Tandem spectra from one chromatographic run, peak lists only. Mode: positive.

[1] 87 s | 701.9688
128.991 (7)
248.103 (12)
293.746 (9)
360.702 (7)
367.831 (6)
414.820 (8)
428.743 (10)
428.976 (7)
498.005 (9)
539.987 (8)
580.007 (14)
582.020 (6)
583.021 (15)
602.029 (29)
603.968 (5)
639.969 (9)
644.004 (100)
645.009 (9)
693.911 (7)

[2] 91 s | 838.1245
144.080 (18)
145.085 (11)
217.101 (13)
366.991 (7)
430.836 (10)
444.457 (10)
494.800 (10)
496.851 (11)
585.031 (7)
622.028 (100)
623.023 (23)
623.059 (11)
637.971 (7)
643.955 (15)
645.044 (9)
650.765 (11)
672.735 (10)
722.955 (8)
780.049 (5)

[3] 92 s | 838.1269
144.076 (9)
217.100 (9)
217.136 (9)
217.962 (18)
219.086 (8)
444.994 (7)
460.734 (5)
468.931 (7)
477.987 (6)
533.931 (8)
540.005 (13)
558.028 (5)
580.739 (7)
602.020 (8)
622.031 (100)
623.040 (24)
637.934 (7)
644.028 (6)
655.189 (7)
705.970 (8)
714.979 (6)
749.105 (6)

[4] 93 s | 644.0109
246.967 (10)
259.983 (13)
329.019 (9)
329.951 (11)
355.953 (7)
368.897 (6)
446.825 (8)
456.053 (9)
457.960 (5)
499.154 (8)
519.982 (9)
561.018 (7)
579.958 (8)
582.011 (10)
597.976 (7)
602.011 (40)
603.015 (15)
605.523 (8)
617.949 (15)
637.968 (12)
639.961 (6)
644.016 (100)

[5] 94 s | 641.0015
166.950 (10)
280.898 (11)
289.995 (12)
319.005 (20)
320.988 (10)
350.886 (9)
393.979 (9)
414.971 (13)
496.740 (7)
516.845 (10)
519.934 (9)
538.021 (21)
539.996 (7)
564.902 (6)
571.806 (8)
582.018 (35)
602.032 (100)
602.142 (13)
603.041 (21)
604.003 (12)
635.140 (7)
641.001 (17)

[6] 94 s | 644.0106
132.957 (6)
270.006 (8)
495.848 (7)
501.994 (8)
536.961 (9)
538.031 (7)
539.035 (7)
541.999 (9)
548.798 (7)
553.758 (6)
562.014 (14)
582.025 (7)
597.964 (9)
602.026 (44)
603.058 (6)
603.156 (7)
604.026 (6)
624.046 (6)
639.148 (6)
639.963 (16)
640.994 (6)
644.011 (100)

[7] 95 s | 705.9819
99.994 (23)
343.947 (15)
400.715 (14)
438.295 (9)
455.982 (12)
493.932 (16)
534.306 (13)
540.008 (10)
577.961 (9)
582.026 (17)
583.030 (17)
587.081 (18)
602.023 (97)
603.007 (9)
619.967 (12)
622.033 (17)
638.970 (10)
643.937 (9)
644.012 (80)
685.949 (16)
685.986 (17)
705.989 (100)

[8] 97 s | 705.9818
173.015 (9)
222.010 (11)
293.016 (11)
297.167 (12)
389.885 (11)
447.930 (8)
456.987 (8)
473.979 (9)
480.717 (10)
535.929 (11)
556.710 (11)
569.959 (11)
602.022 (57)
603.039 (8)
617.960 (8)
622.024 (9)
623.056 (9)
637.969 (11)
644.012 (100)
665.945 (9)
685.977 (20)
705.987 (50)

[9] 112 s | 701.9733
255.958 (17)
395.960 (13)
430.738 (11)
442.974 (18)
446.766 (12)
508.694 (13)
539.995 (8)
590.705 (6)
602.030 (20)
602.088 (11)
622.043 (11)
644.010 (100)
645.022 (9)
646.012 (9)
685.901 (6)
685.955 (12)
690.958 (7)

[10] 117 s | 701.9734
230.016 (13)
316.865 (7)
339.006 (15)
344.733 (10)
358.858 (4)
400.807 (7)
494.786 (8)
575.961 (7)
582.033 (12)
583.972 (9)
602.017 (22)
622.016 (10)
643.937 (18)
644.005 (100)
645.020 (9)
685.969 (14)

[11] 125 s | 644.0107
186.963 (9)
206.994 (9)
269.936 (16)
287.949 (10)
290.982 (7)
373.964 (9)
391.990 (6)
429.058 (7)
455.993 (9)
456.994 (6)
470.833 (5)
519.996 (10)
551.970 (7)
562.005 (15)
601.374 (7)
602.021 (38)
603.028 (13)
617.975 (6)
639.968 (10)
641.010 (7)
642.012 (8)
644.017 (100)

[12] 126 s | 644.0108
254.933 (10)
268.928 (8)
271.929 (8)
312.841 (13)
359.259 (8)
417.686 (8)
439.661 (10)
456.034 (18)
456.197 (10)
475.993 (8)
518.009 (16)
537.508 (9)
541.998 (9)
550.747 (9)
573.869 (8)
582.005 (9)
582.036 (11)
598.037 (8)
602.013 (51)
603.039 (11)
604.040 (10)
644.010 (100)

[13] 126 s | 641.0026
250.314 (5)
291.929 (9)
310.990 (9)
322.976 (8)
367.830 (10)
402.786 (9)
455.990 (5)
460.757 (10)
473.064 (7)
514.918 (3)
540.995 (11)
562.003 (9)
582.027 (19)
582.994 (8)
601.890 (8)
602.025 (100)
603.018 (5)
620.970 (6)
624.831 (5)
637.987 (7)
640.997 (4)

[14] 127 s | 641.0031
205.155 (11)
239.943 (8)
311.954 (8)
360.222 (7)
367.059 (7)
435.983 (7)
478.988 (7)
501.706 (6)
530.770 (17)
536.757 (9)
540.010 (14)
541.062 (12)
551.010 (6)
582.004 (15)
583.012 (8)
601.913 (10)
602.025 (100)
603.042 (20)
604.042 (12)
632.505 (9)
637.967 (20)
640.996 (24)

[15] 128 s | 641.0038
148.069 (12)
157.034 (4)
297.850 (11)
299.989 (9)
309.035 (7)
320.988 (15)
460.005 (9)
471.219 (8)
477.990 (6)
518.012 (12)
522.010 (10)
540.001 (8)
558.022 (11)
581.932 (9)
583.066 (8)
594.225 (7)
601.926 (8)
602.030 (100)
602.598 (5)
603.030 (43)
604.016 (10)
641.012 (17)

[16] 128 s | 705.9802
306.922 (10)
372.852 (8)
452.839 (9)
456.989 (7)
582.004 (9)
582.041 (6)
602.033 (25)
622.055 (10)
643.901 (9)
644.008 (71)
645.007 (18)
648.650 (4)
657.981 (8)
661.707 (10)
665.976 (8)
685.982 (12)
686.018 (18)
686.989 (7)
705.982 (100)

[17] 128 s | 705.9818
165.017 (18)
220.905 (9)
316.044 (11)
368.849 (10)
478.003 (11)
478.718 (10)
518.009 (9)
552.262 (12)
582.020 (17)
599.021 (16)
601.979 (18)
602.022 (76)
603.063 (13)
622.062 (30)
644.003 (100)
645.039 (26)
646.018 (11)
658.008 (12)
666.000 (12)
685.976 (27)
692.249 (9)
705.979 (90)

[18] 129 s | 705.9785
311.939 (16)
324.880 (9)
364.890 (9)
447.151 (12)
455.964 (10)
470.780 (9)
478.007 (13)
499.162 (9)
514.947 (10)
517.929 (9)
542.030 (16)
554.833 (10)
581.752 (10)
582.011 (21)
583.999 (9)
602.028 (53)
603.023 (15)
644.012 (100)
644.267 (12)
645.021 (27)
685.983 (21)
705.981 (86)

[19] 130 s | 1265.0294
226.956 (11)
293.173 (10)
505.699 (5)
551.019 (5)
560.759 (8)
572.696 (6)
599.049 (5)
644.009 (100)
645.014 (28)
645.067 (7)
805.143 (4)
807.574 (7)
819.500 (4)
885.517 (9)
920.542 (3)
1048.459 (5)
1124.493 (5)

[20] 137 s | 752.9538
129.051 (50)
354.025 (14)
393.970 (17)
477.982 (16)
495.990 (15)
519.993 (21)
521.005 (14)
540.001 (29)
582.007 (23)
602.024 (100)
603.024 (16)
622.026 (22)
639.968 (23)
655.953 (18)
657.951 (17)
673.937 (20)
691.922 (15)
693.957 (16)
705.986 (20)
709.931 (27)
713.951 (14)
719.282 (17)

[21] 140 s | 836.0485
178.996 (3)
204.942 (4)
214.258 (3)
215.031 (100)
215.924 (2)
216.030 (23)
217.026 (12)
217.897 (2)
262.935 (3)
290.011 (3)
462.758 (3)
481.178 (4)
499.195 (3)
501.964 (4)
505.202 (4)
518.270 (3)
571.244 (3)
623.033 (3)
644.013 (6)
646.004 (5)
697.975 (6)
705.990 (4)

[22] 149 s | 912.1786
218.929 (7)
250.923 (5)
274.017 (10)
290.158 (7)
291.156 (100)
292.157 (12)
293.170 (55)
309.171 (5)
418.956 (6)
451.962 (6)
511.821 (6)
512.959 (9)
524.657 (11)
557.120 (4)
561.805 (8)
588.057 (7)
588.406 (7)
644.009 (14)
721.615 (5)
749.988 (5)
769.961 (4)
893.910 (5)

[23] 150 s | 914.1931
183.144 (6)
205.133 (5)
287.984 (7)
291.103 (5)
291.156 (100)
291.933 (5)
292.072 (4)
292.160 (12)
293.098 (5)
293.172 (73)
294.175 (19)
295.185 (8)
296.080 (6)
309.178 (4)
421.895 (5)
622.029 (4)
643.943 (7)
644.012 (34)
644.971 (5)
797.448 (5)
814.907 (4)
898.399 (4)

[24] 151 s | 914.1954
290.837 (5)
291.157 (97)
292.177 (5)
293.174 (100)
294.176 (8)
295.170 (12)
296.184 (5)
478.722 (7)
540.008 (5)
552.465 (5)
568.769 (9)
631.982 (6)
632.889 (5)
643.916 (4)
644.012 (52)
644.972 (5)
645.018 (9)
680.984 (6)
708.843 (6)
753.042 (4)
805.183 (7)
912.214 (5)

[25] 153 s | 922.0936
156.019 (9)
245.898 (5)
297.964 (8)
301.028 (8)
301.074 (100)
301.977 (9)
302.073 (13)
303.076 (7)
323.051 (4)
324.052 (7)
460.967 (5)
466.115 (9)
522.719 (7)
566.897 (6)
597.031 (4)
602.006 (6)
608.940 (6)
647.246 (7)
657.980 (5)
695.956 (4)
726.989 (4)
891.768 (4)

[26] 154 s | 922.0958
208.008 (7)
301.071 (100)
301.176 (5)
302.076 (38)
303.075 (21)
319.083 (8)
320.090 (5)
322.732 (6)
337.109 (6)
370.084 (5)
433.950 (5)
464.952 (5)
503.029 (10)
513.541 (10)
570.898 (6)
604.899 (11)
609.975 (9)
623.062 (6)
644.016 (5)
658.158 (6)
738.847 (5)
740.269 (5)

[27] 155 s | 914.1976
228.992 (4)
243.952 (5)
275.160 (2)
291.153 (3)
293.173 (100)
294.175 (16)
295.180 (5)
303.079 (2)
323.058 (4)
366.099 (3)
420.030 (3)
454.946 (3)
455.024 (3)
492.895 (3)
550.817 (2)
554.049 (3)
566.930 (3)
644.006 (13)
644.066 (2)
645.022 (3)
705.065 (2)
718.079 (2)

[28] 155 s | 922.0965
228.910 (5)
261.050 (9)
280.951 (11)
301.034 (8)
301.073 (100)
302.079 (10)
303.041 (12)
352.054 (14)
396.848 (10)
485.868 (7)
515.990 (8)
521.028 (7)
571.063 (6)
575.002 (6)
575.661 (5)
615.692 (6)
622.037 (8)
704.493 (7)
737.081 (10)
756.959 (6)
792.198 (8)
888.066 (9)

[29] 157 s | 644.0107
171.954 (13)
206.969 (13)
270.985 (9)
288.081 (10)
351.947 (12)
374.952 (10)
413.932 (9)
428.075 (9)
430.152 (10)
455.980 (11)
519.021 (15)
538.061 (12)
557.060 (11)
582.015 (12)
582.981 (10)
602.025 (100)
602.108 (8)
603.023 (18)
639.965 (17)
639.989 (15)
641.005 (11)
644.010 (66)

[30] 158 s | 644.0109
290.921 (11)
299.962 (13)
331.954 (11)
386.000 (12)
396.854 (10)
434.084 (9)
455.986 (13)
505.032 (12)
518.009 (16)
534.022 (10)
542.009 (21)
562.008 (21)
576.347 (12)
582.003 (26)
582.044 (9)
599.981 (19)
601.093 (8)
602.033 (80)
603.044 (35)
638.316 (8)
639.976 (30)
644.015 (100)

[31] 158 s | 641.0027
213.080 (7)
270.002 (8)
291.926 (7)
309.032 (7)
322.974 (9)
343.228 (9)
423.952 (6)
446.782 (7)
455.990 (6)
480.741 (8)
500.225 (7)
518.016 (15)
540.007 (8)
555.084 (8)
571.695 (10)
582.022 (18)
602.024 (100)
603.039 (13)
612.079 (6)
619.977 (11)
632.513 (9)
641.003 (21)

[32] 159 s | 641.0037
253.119 (9)
327.175 (7)
377.248 (7)
409.116 (7)
411.173 (7)
422.236 (6)
450.064 (8)
455.983 (7)
458.911 (9)
518.004 (5)
539.992 (11)
560.030 (5)
562.006 (5)
582.027 (15)
583.023 (6)
587.281 (7)
593.007 (7)
602.025 (100)
603.006 (9)
609.014 (7)
619.971 (7)
631.012 (7)

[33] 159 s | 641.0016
212.913 (5)
288.941 (6)
304.042 (9)
313.238 (6)
392.989 (7)
402.119 (6)
448.120 (8)
454.994 (6)
455.028 (8)
476.048 (5)
478.812 (4)
495.019 (5)
495.103 (4)
518.001 (4)
542.017 (7)
582.023 (12)
602.024 (100)
602.217 (6)
603.024 (9)
623.046 (8)
625.140 (5)
637.973 (5)

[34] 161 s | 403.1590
152.075 (12)
158.117 (11)
166.052 (13)
175.118 (11)
182.998 (14)
198.133 (12)
213.080 (22)
220.003 (15)
220.097 (100)
221.101 (19)
222.104 (10)
239.134 (16)
259.133 (10)
262.816 (12)
286.049 (16)
315.113 (8)
323.216 (7)
355.092 (6)

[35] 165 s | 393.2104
120.079 (7)
133.051 (2)
149.025 (7)
161.071 (2)
179.954 (4)
218.908 (6)
267.153 (4)
270.113 (10)
270.973 (6)
290.739 (4)
309.007 (7)
312.325 (3)
328.069 (4)
338.857 (6)
347.226 (3)
352.964 (6)
393.208 (100)

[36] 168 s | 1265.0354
290.117 (13)
394.376 (7)
498.744 (9)
572.871 (10)
622.049 (14)
627.095 (9)
643.933 (11)
644.008 (100)
645.016 (12)
656.501 (9)
742.590 (11)
816.790 (7)
865.116 (10)
868.844 (10)
890.165 (6)
994.235 (9)
1064.112 (8)
1091.402 (7)
1103.086 (6)
1110.690 (13)
1134.548 (11)
1152.446 (7)

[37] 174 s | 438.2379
144.105 (97)
149.021 (59)
178.083 (68)
245.100 (81)
271.108 (100)
278.813 (48)
305.854 (53)
313.200 (44)
325.162 (34)
331.053 (50)
387.190 (48)
435.968 (41)

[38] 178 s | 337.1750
144.102 (100)
145.107 (14)
147.043 (9)
149.059 (7)
153.126 (6)
201.107 (6)
207.103 (4)
256.257 (12)
273.131 (6)
291.930 (6)
294.176 (3)
307.068 (8)

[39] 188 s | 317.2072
98.094 (12)
102.057 (33)
143.087 (11)
149.057 (11)
154.803 (12)
158.118 (100)
159.121 (29)
223.968 (17)
257.187 (9)

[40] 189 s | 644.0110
275.961 (8)
298.984 (10)
307.995 (8)
351.953 (9)
453.997 (8)
457.988 (9)
517.989 (8)
538.006 (12)
540.032 (12)
563.004 (9)
579.950 (14)
581.270 (8)
582.032 (22)
583.015 (8)
602.018 (45)
603.056 (8)
604.016 (12)
622.020 (13)
639.954 (20)
641.006 (10)
641.047 (10)
644.010 (100)

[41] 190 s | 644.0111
275.193 (11)
288.075 (13)
300.985 (10)
329.958 (10)
372.932 (15)
395.001 (10)
418.752 (12)
455.994 (19)
484.852 (10)
500.840 (11)
517.940 (9)
518.036 (12)
520.996 (10)
523.030 (9)
562.004 (16)
582.016 (32)
600.075 (11)
602.020 (100)
603.030 (23)
603.933 (10)
638.933 (13)
639.973 (23)

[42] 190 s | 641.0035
141.003 (6)
183.152 (6)
217.065 (5)
301.160 (5)
310.774 (6)
318.987 (8)
378.091 (4)
460.786 (5)
481.062 (4)
492.796 (4)
518.024 (6)
520.003 (8)
539.998 (9)
550.863 (6)
562.004 (6)
577.941 (5)
582.025 (9)
599.346 (8)
601.961 (7)
602.023 (100)
603.033 (22)
640.998 (27)

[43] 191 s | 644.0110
252.124 (13)
268.923 (11)
289.944 (12)
350.821 (10)
352.817 (10)
360.876 (13)
373.964 (15)
380.981 (12)
391.951 (14)
435.997 (11)
453.983 (12)
455.981 (12)
489.138 (10)
517.989 (10)
562.011 (12)
582.196 (12)
583.936 (15)
602.024 (100)
602.977 (10)
603.012 (12)
639.957 (13)
644.016 (55)

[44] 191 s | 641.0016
192.920 (8)
255.048 (7)
288.926 (7)
305.085 (11)
330.127 (9)
331.192 (7)
405.912 (7)
415.176 (8)
416.954 (7)
455.924 (8)
455.979 (13)
532.739 (8)
538.006 (12)
558.044 (8)
562.011 (7)
582.009 (19)
583.033 (8)
601.866 (7)
602.019 (100)
603.021 (19)
609.905 (9)
619.948 (11)

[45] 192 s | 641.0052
213.009 (6)
303.891 (6)
326.218 (6)
378.999 (4)
455.977 (7)
464.994 (8)
490.715 (5)
519.990 (7)
535.296 (7)
539.987 (9)
544.007 (7)
562.034 (9)
569.298 (7)
581.909 (5)
582.012 (14)
583.028 (5)
602.026 (100)
602.285 (7)
603.024 (18)
604.050 (6)
630.992 (7)
641.001 (24)

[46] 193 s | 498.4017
128.070 (10)
139.087 (9)
178.084 (6)
182.160 (9)
192.140 (6)
209.164 (15)
210.151 (48)
220.933 (7)
227.174 (17)
240.901 (7)
326.277 (30)
336.228 (22)
337.227 (13)
352.183 (7)
353.148 (9)
387.217 (8)
422.984 (9)
433.763 (8)
435.328 (44)
436.332 (10)
453.338 (100)
454.348 (12)

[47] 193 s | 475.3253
162.066 (8)
206.998 (5)
244.086 (6)
281.059 (4)
291.153 (8)
292.950 (4)
299.100 (3)
307.169 (5)
308.115 (5)
330.214 (4)
330.826 (6)
342.245 (6)
374.188 (4)
390.806 (5)
453.147 (9)
475.319 (100)

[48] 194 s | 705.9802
169.003 (15)
207.996 (14)
275.003 (16)
290.888 (10)
339.058 (12)
344.037 (11)
355.089 (11)
386.840 (13)
412.783 (11)
436.067 (12)
464.997 (11)
590.135 (11)
597.937 (10)
601.974 (11)
602.018 (30)
619.016 (18)
624.058 (11)
644.017 (100)
647.011 (17)
685.959 (13)
686.964 (14)
705.986 (41)

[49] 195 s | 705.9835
323.951 (10)
346.933 (17)
406.122 (12)
424.862 (9)
425.035 (12)
428.191 (9)
472.095 (11)
475.926 (7)
501.320 (6)
503.095 (7)
535.981 (8)
539.999 (8)
551.832 (12)
582.013 (13)
599.955 (8)
602.017 (28)
644.010 (100)
645.023 (16)
685.971 (10)
690.987 (9)
697.983 (8)
705.982 (18)

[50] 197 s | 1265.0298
140.971 (12)
190.057 (13)
218.915 (9)
325.208 (7)
457.125 (8)
495.747 (8)
564.356 (7)
569.985 (14)
578.708 (7)
584.692 (7)
644.015 (100)
645.019 (12)
649.433 (6)
664.675 (9)
713.969 (8)
1004.282 (6)
1010.550 (9)
1032.283 (6)
1109.890 (13)
1118.825 (7)
1159.494 (8)
1242.665 (7)

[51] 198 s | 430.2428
102.088 (3)
123.096 (3)
123.117 (19)
124.035 (4)
124.119 (4)
126.057 (4)
130.068 (6)
159.065 (32)
160.073 (4)
166.996 (3)
176.110 (4)
216.124 (100)
217.125 (19)
226.112 (4)
242.141 (7)
243.148 (4)
258.884 (3)
260.138 (3)
263.154 (4)
308.796 (3)
388.136 (3)
430.249 (3)

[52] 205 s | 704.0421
192.914 (20)
231.013 (16)
232.935 (14)
262.070 (11)
357.933 (20)
455.945 (13)
456.723 (11)
492.069 (14)
496.949 (11)
513.740 (11)
513.940 (16)
571.881 (12)
581.993 (11)
582.024 (11)
584.549 (13)
600.128 (15)
602.022 (49)
626.091 (14)
644.015 (100)
659.990 (13)
686.966 (11)
701.379 (18)

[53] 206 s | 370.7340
138.985 (49)
155.011 (65)
176.890 (66)
213.966 (64)
266.170 (100)
268.097 (86)
270.972 (71)
289.985 (66)
290.976 (63)
307.147 (49)
308.989 (49)
315.819 (88)
319.995 (63)
331.957 (60)
337.171 (69)
341.229 (55)

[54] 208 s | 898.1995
96.040 (3)
214.906 (2)
218.117 (9)
275.162 (7)
276.159 (2)
277.177 (100)
278.098 (4)
278.135 (14)
278.184 (16)
279.139 (4)
295.194 (2)
318.212 (2)
599.565 (2)
620.115 (2)
637.973 (2)
644.007 (16)
644.059 (2)
678.853 (2)
686.011 (3)
712.736 (2)
713.804 (2)
878.788 (3)

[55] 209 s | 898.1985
218.117 (5)
260.167 (2)
277.178 (100)
278.139 (7)
278.181 (14)
279.183 (3)
644.008 (14)
645.014 (3)

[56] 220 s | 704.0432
213.125 (11)
274.100 (11)
331.090 (12)
341.255 (14)
361.939 (10)
387.917 (11)
450.056 (13)
465.248 (10)
466.210 (14)
517.998 (12)
524.057 (9)
525.263 (9)
541.342 (9)
578.113 (10)
583.700 (8)
588.896 (9)
602.006 (16)
619.966 (12)
622.027 (10)
622.259 (9)
644.011 (100)
645.006 (24)

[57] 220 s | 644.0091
167.944 (11)
169.020 (15)
180.102 (11)
287.950 (14)
399.845 (12)
405.201 (14)
501.948 (9)
518.000 (17)
524.029 (11)
539.991 (26)
562.030 (10)
563.284 (11)
582.328 (9)
583.037 (9)
602.028 (92)
603.015 (13)
604.031 (11)
619.955 (16)
622.027 (12)
623.985 (10)
637.989 (18)
644.012 (100)

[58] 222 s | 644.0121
101.068 (16)
158.116 (17)
184.073 (12)
213.138 (13)
293.162 (14)
316.951 (12)
353.963 (11)
363.062 (17)
364.026 (13)
371.965 (14)
383.100 (16)
394.970 (25)
404.827 (12)
455.998 (27)
470.266 (12)
477.985 (17)
540.009 (26)
602.020 (84)
619.956 (13)
632.821 (21)
641.000 (14)
644.007 (100)

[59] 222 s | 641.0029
292.961 (7)
319.083 (8)
335.052 (7)
338.698 (9)
338.993 (11)
347.848 (8)
348.896 (9)
440.936 (7)
441.077 (8)
486.955 (7)
492.952 (7)
524.151 (12)
536.831 (8)
540.011 (8)
561.174 (7)
562.007 (8)
602.027 (100)
603.012 (21)
607.679 (10)
609.146 (7)
619.268 (9)
640.998 (58)

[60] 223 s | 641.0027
120.973 (16)
151.004 (26)
155.101 (22)
213.125 (15)
275.041 (18)
299.146 (18)
307.992 (19)
310.835 (18)
330.973 (18)
425.849 (23)
463.844 (19)
478.074 (20)
496.767 (17)
508.093 (19)
522.268 (17)
538.013 (16)
540.038 (23)
562.003 (20)
595.081 (18)
602.030 (100)
603.033 (22)
640.993 (26)

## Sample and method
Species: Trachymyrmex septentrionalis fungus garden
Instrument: maXis
Extract: dichloromethane-methanol 2:1
Material: fungus garden
Method: reverse phase C18, ESI positive, maXis Q-TOF
Latitude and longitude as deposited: 33.08 N, 81.77 W
Project: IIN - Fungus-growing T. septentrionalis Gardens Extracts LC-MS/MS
